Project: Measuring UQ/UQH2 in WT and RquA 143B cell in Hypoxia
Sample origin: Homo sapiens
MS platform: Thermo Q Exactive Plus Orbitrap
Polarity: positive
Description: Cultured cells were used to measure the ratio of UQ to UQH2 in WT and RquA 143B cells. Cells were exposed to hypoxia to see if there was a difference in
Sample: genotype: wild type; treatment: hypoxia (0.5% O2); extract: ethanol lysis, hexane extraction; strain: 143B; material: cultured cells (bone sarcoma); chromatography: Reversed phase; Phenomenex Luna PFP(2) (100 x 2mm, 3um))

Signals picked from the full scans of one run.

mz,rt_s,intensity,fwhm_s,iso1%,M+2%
733.827,228,4.0e4,2,-,-
703.378,228,9.4e4,1,-,-
664.454,228,5.1e4,3,-,-
703.248,228,4.3e4,1,-,-
841.720,229,1.2e5,11,-,-
830.569,229,1.3e5,40,57,-
743.577,229,1.3e5,44,-,-
863.631,229,4.8e4,1,-,-
664.536,229,4.6e4,5,-,-
758.210,229,3.8e4,4,-,-
785.591,229,1.7e5,2,-,-
608.468,229,9.0e4,25,-,-
765.620,229,7.9e4,2,-,-
776.577,229,1.6e5,4,-,-
737.575,229,8.1e4,3,-,-
631.621,229,6.1e4,2,-,-
741.545,229,6.1e4,5,-,-
804.570,230,8.2e4,3,-,-
723.592,230,6.1e4,1,-,-
826.637,230,6.6e4,1,-,-
678.540,230,7.5e4,4,-,-
604.528,230,4.5e4,1,-,-
760.220,231,4.3e4,1,-,-
765.618,231,7.4e4,0,-,-
858.608,231,5.5e4,5,-,-
723.610,231,7.8e4,1,-,-
802.631,231,1.2e5,2,-,-
732.773,231,6.6e4,11,-,-
628.610,231,4.8e4,1,-,-
611.601,231,4.3e4,2,-,-
601.610,231,4.3e4,1,-,-
842.714,231,7.6e4,9,-,-
634.477,232,1.2e5,25,-,-
703.902,232,3.8e4,2,-,-
703.779,232,1.1e5,14,-,-
629.545,232,4.8e4,1,-,-
786.487,232,9.0e4,1,-,-
910.581,233,5.0e4,4,-,-
862.642,233,8.8e4,8,-,-
664.535,233,4.6e4,1,-,-
733.826,233,5.0e4,4,-,-
703.830,233,1.1e5,26,-,-
808.424,233,3.9e4,1,-,-
633.635,233,9.1e4,5,-,-
688.496,233,7.4e4,9,-,-
842.727,233,7.6e4,2,-,-
694.567,233,4.5e4,2,-,-
777.582,234,7.6e4,1,-,-
601.521,234,5.1e4,11,-,-
676.485,234,3.9e4,1,-,-
723.594,234,6.4e4,3,-,-
733.827,234,4.4e4,1,-,-
777.566,234,8.4e4,2,-,-
738.518,234,6.0e4,2,-,-
679.546,234,4.4e4,5,-,-
703.371,234,8.7e4,1,-,-
678.533,234,7.6e4,3,-,-
863.640,234,6.6e4,2,-,-
741.537,234,5.3e4,2,-,-
606.550,234,6.0e4,9,-,-
928.594,234,5.6e4,5,63,-
751.570,235,7.7e4,1,-,-
724.530,235,4.7e4,3,-,-
635.485,235,5.4e4,24,46,-
732.902,235,4.5e4,1,-,-
776.581,235,1.8e5,5,-,-
675.540,235,4.6e4,13,-,-
664.448,235,3.9e4,1,-,-
786.487,235,1.2e5,2,-,-
887.579,235,4.1e4,1,-,-
676.484,235,4.1e4,1,-,-
801.669,235,1.3e5,7,-,-
629.551,235,6.5e4,4,-,-
765.617,235,1.2e5,11,-,-
827.689,236,6.8e4,21,-,-
616.636,236,1.1e5,1,-,-
608.573,236,6.4e4,1,-,-
616.627,236,8.0e4,4,-,-
841.718,236,1.7e5,13,-,-
777.580,236,7.9e4,2,-,-
676.495,236,6.4e4,10,-,-
741.548,236,4.9e4,2,-,-
706.282,236,4.8e4,1,-,-
763.463,236,3.8e4,1,-,-
732.773,236,6.5e4,1,-,-
863.656,236,6.4e4,4,-,-
847.641,237,5.8e4,2,-,-
689.565,237,9.1e4,2,-,-
827.704,237,8.5e4,2,-,-
664.538,237,6.5e4,6,-,-
887.579,237,5.7e4,2,-,-
724.553,237,5.4e4,2,-,-
604.606,237,9.3e4,7,-,-
678.538,237,8.7e4,3,38,-
828.681,237,6.0e4,3,-,-
839.640,237,1.8e5,23,-,-
781.568,237,1.6e5,3,-,-
760.297,237,1.2e5,19,-,-
723.607,237,9.8e4,3,-,-
886.581,237,8.3e4,3,-,-
